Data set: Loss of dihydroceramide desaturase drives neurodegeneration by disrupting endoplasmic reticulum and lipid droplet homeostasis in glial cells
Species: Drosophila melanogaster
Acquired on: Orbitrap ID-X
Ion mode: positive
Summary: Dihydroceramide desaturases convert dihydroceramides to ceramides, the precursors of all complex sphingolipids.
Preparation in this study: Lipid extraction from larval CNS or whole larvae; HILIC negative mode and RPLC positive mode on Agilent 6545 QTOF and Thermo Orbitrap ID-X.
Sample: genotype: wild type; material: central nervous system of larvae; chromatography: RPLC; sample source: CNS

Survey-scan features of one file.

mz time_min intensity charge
772.621 17.71 1.7e5 1
220.935 17.71 1.3e5 -
710.593 17.71 3.1e5 1
738.624 17.72 1.8e5 -
691.487 17.73 1.2e5 1
780.671 17.73 5.2e4 -
537.395 17.74 3.3e5 1
515.413 17.74 2.1e5 1
739.627 17.74 9.5e4 1
603.521 17.74 5.4e4 -
532.439 17.75 2.6e5 1
616.533 17.75 5.2e4 1
602.518 17.76 1.4e5 -
834.219 17.77 4.8e4 1
810.598 17.78 2.0e5 -
895.575 17.78 6.2e4 1
662.572 17.80 1.8e5 1
639.496 17.80 3.1e5 1
924.486 17.80 7.5e4 -
742.514 17.80 5.5e4 -
661.551 17.80 4.8e4 1
805.679 17.81 1.7e5 1
655.470 17.81 1.3e5 1
811.601 17.81 1.0e5 -
764.496 17.81 5.0e4 -
599.503 17.81 4.9e4 1
563.540 17.82 2.0e5 1
617.514 17.82 7.4e4 1
946.468 17.82 6.7e4 1
791.663 17.82 1.8e5 1
1408.109 17.82 8.1e4 1
810.493 17.82 7.2e4 -
833.500 17.83 1.7e5 1
902.504 17.83 9.1e4 -
788.511 17.83 8.8e4 -
827.483 17.83 5.7e4 1
1430.090 17.83 5.6e4 1
811.518 17.83 5.2e4 1
816.510 17.84 5.7e4 -
918.476 17.84 4.8e4 -
550.483 17.86 1.1e5 1
555.438 17.87 8.4e4 -
840.572 17.87 5.9e4 1
818.590 17.88 2.4e5 1
578.514 17.88 1.6e5 1
556.442 17.88 7.0e4 -
728.559 17.89 2.9e5 1
750.541 17.90 6.1e4 -
546.524 17.93 3.1e5 1
742.536 17.93 1.1e5 1
586.517 17.93 9.8e4 1
288.922 17.93 5.1e4 -
803.285 17.93 4.9e4 1
774.253 17.94 3.4e5 1
764.518 17.95 4.8e4 1
801.264 17.95 1.9e5 1
802.284 17.95 6.5e4 -
944.491 18.00 5.3e4 1
568.566 18.01 1.5e5 -
859.516 18.01 2.1e5 1
576.499 18.02 1.1e5 1
950.501 18.02 7.6e4 1
842.525 18.02 6.5e4 1
790.512 18.02 5.9e4 1
929.523 18.02 4.9e4 -
836.508 18.03 9.6e4 1
972.483 18.03 7.1e4 1
837.533 18.03 6.4e4 1
569.570 18.03 6.4e4 1
604.530 18.03 1.5e5 1
766.553 18.03 6.0e4 1
831.695 18.04 3.4e5 1
589.555 18.04 2.7e5 -
1460.140 18.04 2.6e5 1
814.526 18.04 1.1e5 1
928.520 18.04 1.0e5 -
1482.122 18.04 8.9e4 1
768.530 18.04 7.4e4 -
906.538 18.04 6.2e4 -
716.508 18.04 5.0e4 2
769.533 18.04 7.2e4 1
817.679 18.05 3.9e5 1
590.559 18.06 1.4e5 -
746.600 18.06 1.3e5 -
1479.144 18.06 9.1e4 1
774.612 18.06 6.4e4 1
1498.116 18.07 2.0e5 1
814.633 18.07 6.5e4 -
792.630 18.08 1.6e5 1
665.532 18.08 6.4e4 -
1463.150 18.08 5.0e4 1
830.521 18.09 2.1e5 1
784.524 18.09 1.8e5 1
688.608 18.09 8.6e4 1
747.605 18.09 7.3e4 -
791.627 18.09 3.4e5 -
852.503 18.09 1.4e5 1
792.539 18.09 1.1e5 -
922.533 18.09 1.0e5 -
819.658 18.09 6.7e4 1
790.606 18.09 6.4e4 -
666.566 18.10 3.7e5 1
806.507 18.10 7.7e4 -
671.522 18.10 5.4e4 -
854.532 18.11 5.8e4 -
945.518 18.11 5.6e4 -
531.408 18.11 5.3e4 -
572.395 18.11 5.0e4 1
694.598 18.11 2.5e5 1
858.520 18.11 9.2e4 -
736.645 18.12 1.1e5 1
876.513 18.12 7.9e4 -
966.496 18.12 7.1e4 1
944.514 18.13 1.0e5 -
847.511 18.13 7.4e4 -
739.572 18.13 7.3e4 1
869.494 18.13 7.3e4 1
853.529 18.14 1.4e5 -
773.588 18.14 7.9e4 -
988.478 18.14 5.8e4 1
875.510 18.14 2.0e5 -
960.486 18.14 5.4e4 1
543.342 18.16 5.1e4 1
772.585 18.17 1.6e5 -
612.556 18.19 5.3e4 1
589.480 18.20 2.1e5 1
584.525 18.20 1.3e5 1
666.499 18.20 5.8e4 2
691.487 18.20 8.0e4 -
674.458 18.22 5.3e4 1
692.490 18.23 5.0e4 -
549.488 18.23 4.9e4 -
220.935 18.27 1.0e5 -
774.541 18.28 9.5e4 -
887.654 18.30 1.2e5 -
777.569 18.30 9.7e4 -
723.531 18.31 1.8e5 -
703.415 18.31 5.3e4 -
794.613 18.31 5.3e4 -
808.619 18.31 1.3e5 -
1401.997 18.31 1.2e5 -
724.516 18.31 7.2e4 -
753.424 18.31 6.1e4 -
773.538 18.32 1.7e5 -
1278.944 18.32 1.2e5 -
743.395 18.32 5.5e4 -
722.527 18.32 3.5e5 -
718.574 18.32 6.9e4 -
724.534 18.32 5.0e4 -
792.605 18.33 2.8e5 1
1369.935 18.33 2.5e5 -
607.391 18.33 2.4e5 1
720.511 18.33 2.3e5 -
751.593 18.33 1.6e5 -
1383.951 18.33 1.5e5 1
765.609 18.33 1.5e5 -
801.569 18.33 8.2e4 1
327.078 18.33 5.8e4 -
915.684 18.33 5.2e4 -
770.412 18.34 1.5e5 1
1277.941 18.34 1.3e5 -
888.657 18.34 8.7e4 -
723.513 18.34 2.9e5 -
694.496 18.34 1.1e5 1
747.407 18.34 8.4e4 -
883.381 18.34 6.5e4 -
805.600 18.34 6.0e4 -
1363.852 18.34 5.2e4 1
807.616 18.35 1.7e5 -
773.588 18.35 1.7e5 -
739.552 18.35 1.2e5 -
794.585 18.35 9.5e4 1
781.572 18.35 8.9e4 -
1279.949 18.35 5.7e4 -
709.551 18.35 8.7e4 -
794.566 18.35 5.7e4 -
792.552 18.36 5.0e4 -
1103.314 18.37 1.3e5 -
780.569 18.37 1.2e5 -
1078.263 18.37 4.9e4 -
772.584 18.37 3.1e5 -
1102.340 18.37 9.0e4 1
1104.313 18.39 7.5e4 1
885.531 18.39 6.1e4 1
638.215 18.39 5.1e4 1
761.587 18.39 5.0e4 -
1056.791 18.39 5.0e4 -
858.097 18.39 4.8e4 2
1102.316 18.40 2.8e5 -
800.554 18.40 1.8e5 -
1113.333 18.40 1.7e5 1
779.575 18.40 1.5e5 -
575.503 18.40 9.1e4 -
638.572 18.42 5.3e4 -
778.571 18.42 3.7e5 -
615.496 18.42 3.6e5 1
801.557 18.42 8.9e4 -
631.470 18.42 8.3e4 -
857.710 18.42 4.8e4 -
677.466 18.42 4.8e4 -
610.588 18.44 1.7e5 1
624.604 18.44 9.1e4 1
700.473 18.44 8.4e4 1
653.656 18.45 3.5e5 1
667.671 18.45 2.5e5 1
611.609 18.45 9.6e4 1
589.536 18.46 3.1e5 1
938.285 18.49 3.7e5 1
965.296 18.49 2.9e5 1
979.311 18.49 1.2e5 1
968.294 18.50 8.8e4 1
751.407 18.52 5.3e4 1
709.499 18.55 6.0e4 -
627.496 18.55 1.9e5 1
622.540 18.55 1.6e5 -
650.572 18.55 1.3e5 1
726.489 18.56 8.8e4 1
641.511 18.56 3.6e5 1
692.619 18.56 8.4e4 1
664.587 18.57 1.1e5 1
657.485 18.57 9.7e4 1
601.519 18.57 9.4e4 1
623.544 18.57 6.7e4 1
730.574 18.68 2.4e5 1
242.917 18.68 7.8e4 -
706.574 18.71 8.2e4 1
636.556 18.75 1.7e5 1
641.512 18.75 7.2e4 1
568.566 18.80 5.7e4 1
609.604 18.81 1.5e5 1
543.342 18.81 5.7e4 -
534.501 18.81 5.1e4 -
587.549 18.81 2.6e5 1
638.656 18.81 2.4e5 1
861.531 18.81 1.8e5 1
792.528 18.81 5.0e4 1
833.533 18.81 5.0e4 1
623.620 18.82 3.0e5 1
591.571 18.82 1.4e5 1
816.542 18.82 7.9e4 1
855.515 18.82 5.9e4 -
930.535 18.82 5.8e4 1
908.552 18.82 5.3e4 -
819.695 18.83 1.6e5 1
624.640 18.83 1.1e5 -
838.524 18.83 6.1e4 1
770.545 18.83 5.6e4 1
833.710 18.83 1.5e5 1
839.550 18.83 5.9e4 1
1464.172 18.83 5.3e4 1
693.564 18.84 5.4e4 -
889.298 18.85 5.0e4 1
716.640 18.85 4.8e4 -
876.303 18.86 7.2e4 1
946.508 18.86 5.2e4 1
848.272 18.86 3.6e5 1
875.282 18.86 2.0e5 1
1187.351 19.05 3.2e5 1
1190.350 19.05 2.3e5 1
1152.281 19.05 5.1e4 1
1189.351 19.07 3.2e5 -
780.588 19.07 2.3e5 1
688.608 19.07 1.1e5 1
802.569 19.08 1.1e5 1
796.582 19.09 1.3e5 -
716.640 19.09 1.2e5 1
693.564 19.09 9.7e4 1
818.564 19.09 5.4e4 1
797.586 19.11 6.3e4 -
591.496 19.12 7.0e4 1
702.489 19.22 8.7e4 1
685.499 19.23 5.6e4 1
617.511 19.24 2.6e5 1
731.518 19.24 5.1e4 1
640.587 19.24 5.0e4 1
612.556 19.24 2.2e5 1
577.519 19.24 6.8e4 1
633.485 19.24 4.9e4 -
1053.330 19.25 1.2e5 1
679.482 19.25 5.8e4 -
1012.304 19.26 2.8e5 1
1039.314 19.26 2.3e5 1
596.598 19.31 3.4e5 -
643.527 19.33 2.0e5 1
597.601 19.33 1.5e5 -
638.572 19.35 2.8e5 1
603.535 19.35 5.7e4 1
666.603 19.35 5.3e4 -
740.265 19.36 2.3e5 1
685.231 19.36 1.4e5 -
728.505 19.36 5.7e4 -
669.179 19.36 5.7e4 1
711.214 19.37 1.1e5 -
685.168 19.37 9.4e4 1
754.281 19.38 8.6e4 1
548.504 19.45 8.5e4 -
594.582 19.51 1.9e5 1
616.564 19.51 6.6e4 1
576.571 19.52 9.1e4 1
624.236 19.53 1.1e5 1
253.239 19.57 4.8e4 -
922.290 19.62 2.9e5 1
949.301 19.62 2.5e5 1
963.316 19.62 6.5e4 1
758.606 19.64 4.8e4 1
1266.368 19.66 6.8e4 1
1261.370 19.67 2.2e5 1
804.585 19.77 8.1e4 1
1059.646 19.77 6.6e4 1
782.603 19.78 1.7e5 1
615.580 19.79 1.1e5 -
651.651 19.79 7.7e4 -
638.656 19.81 3.6e5 1
696.725 19.81 6.6e4 1
1113.333 19.90 2.1e5 1
1128.349 19.90 1.1e5 1
1087.323 19.91 2.4e5 1
1086.322 19.91 2.1e5 -
1127.348 19.91 9.2e4 -
716.640 19.97 9.6e4 1
721.595 19.97 7.6e4 1
744.671 19.97 7.3e4 -
628.374 20.04 4.8e4 1
619.527 20.05 1.7e5 1
614.572 20.07 8.0e4 -
645.543 20.15 8.0e4 1
640.587 20.15 6.3e4 1
570.443 20.17 8.9e4 1
1335.389 20.17 1.9e5 1
1340.386 20.18 7.4e4 1
1326.373 20.19 1.4e5 1
1300.360 20.19 8.2e4 1
1023.320 20.26 2.4e5 1
996.309 20.27 2.4e5 1
1037.335 20.27 8.6e4 1
787.254 20.28 1.5e5 1
799.248 20.28 9.9e4 1
814.284 20.29 8.5e4 1
786.253 20.30 2.4e5 -
698.255 20.36 1.9e5 1
1201.367 20.45 6.9e4 1
624.629 20.46 2.7e5 1
1187.351 20.46 1.5e5 1
1160.340 20.46 1.4e5 1
968.884 20.46 5.2e4 1
1436.957 20.47 7.4e4 1
1191.349 20.48 5.7e4 -
1395.392 20.62 3.1e5 1
1368.381 20.62 3.1e5 -
1410.408 20.62 1.8e5 1
1409.407 20.62 1.3e5 -
1386.942 20.68 7.2e4 1
1412.958 20.78 1.8e5 1
1417.913 20.78 6.2e4 1
1070.327 20.81 1.4e5 -
1097.338 20.81 1.4e5 1
1111.354 20.81 5.9e4 1
1071.328 20.82 1.6e5 1
647.489 20.83 1.4e5 -
624.640 20.83 1.1e5 1
1414.965 20.83 7.8e4 -
1100.337 20.83 6.2e4 1
667.690 20.84 6.1e4 1
709.515 20.85 2.6e5 -
680.480 20.85 2.2e5 1
707.491 20.85 9.8e4 1
288.922 20.85 6.4e4 -
648.488 20.85 9.2e4 -
1355.830 20.85 9.0e4 1
572.395 20.85 6.9e4 1
778.589 20.85 5.9e4 1
1438.973 20.86 3.0e5 1
752.565 20.86 2.5e5 1
642.603 20.86 1.9e5 1
664.457 20.86 1.4e5 -
750.407 20.86 9.8e4 1
607.566 20.86 6.4e4 1
732.536 20.86 5.0e4 1
1443.928 20.87 6.7e4 1
225.207 20.87 6.4e4 -
1234.360 20.94 7.6e4 1
1261.371 20.95 8.0e4 1
1465.992 20.97 7.3e4 1
1362.942 20.98 9.3e4 1
1464.989 20.99 8.5e4 -
253.239 21.00 5.6e4 -
1442.400 21.03 2.5e5 1
1469.410 21.03 2.3e5 1
1483.426 21.03 1.0e5 1
814.670 21.03 9.3e4 1
859.251 21.04 2.4e5 1
873.267 21.05 5.2e4 1
772.273 21.06 1.0e5 1
1388.957 21.08 2.4e5 1
1393.912 21.08 8.0e4 1
732.617 21.09 7.7e4 1
760.648 21.09 7.0e4 1
699.595 21.15 2.7e5 1
721.577 21.15 6.9e4 1
786.700 21.16 3.3e5 1
